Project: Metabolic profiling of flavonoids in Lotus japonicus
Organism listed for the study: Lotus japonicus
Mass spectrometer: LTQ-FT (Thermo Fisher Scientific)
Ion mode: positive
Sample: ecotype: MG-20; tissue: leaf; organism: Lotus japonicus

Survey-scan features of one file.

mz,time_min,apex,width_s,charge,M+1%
266.233,45.22,4.8e4,49,-,-
378.031,45.41,2.5e4,52,-,-
249.206,45.47,5.8e4,56,1,15
377.042,45.47,2.4e4,71,-,-
1251.603,45.72,9.0e4,26,1,73
235.180,46.03,4.4e4,26,-,-
976.401,46.10,3.8e4,19,-,-
271.188,46.16,8.1e4,56,-,-
266.233,46.22,6.2e4,45,-,-
376.038,46.29,1.5e5,67,1,19
651.303,46.59,7.5e4,18,1,38
249.206,46.66,5.9e4,33,-,-
266.232,46.72,4.5e4,22,1,18
1284.509,46.72,2.8e4,26,-,-
1141.751,46.72,2.5e4,22,-,-
1284.344,46.78,3.3e4,34,-,-
612.820,46.78,2.6e4,277,-,-
1283.260,46.78,2.5e4,26,-,-
271.188,46.84,8.1e4,67,-,-
1232.928,46.84,3.8e4,30,-,-
379.039,46.84,2.9e4,446,-,-
1340.100,46.84,2.5e4,33,-,-
1232.810,46.90,2.5e4,52,-,-
1340.274,46.97,2.6e4,33,-,-
380.032,47.03,5.2e4,536,-,-
1125.644,47.03,4.8e4,1282,-,-
1284.389,47.03,3.4e4,19,-,-
1340.182,47.03,3.1e4,22,-,-
1185.586,47.09,4.9e4,26,-,-
1185.701,47.09,3.7e4,26,-,-
1234.609,47.09,2.6e4,37,-,-
811.419,47.15,1.1e5,792,1,13
1103.704,47.15,8.4e4,2078,-,-
1284.177,47.15,3.2e4,59,-,-
376.038,47.21,1.7e5,171,-,-
378.031,47.21,2.7e4,82,-,-
1146.755,47.27,2.5e4,389,-,-
1141.750,47.34,4.7e4,19,-,-
1467.630,47.34,2.4e4,26,-,-
1233.124,47.40,3.7e4,33,-,-
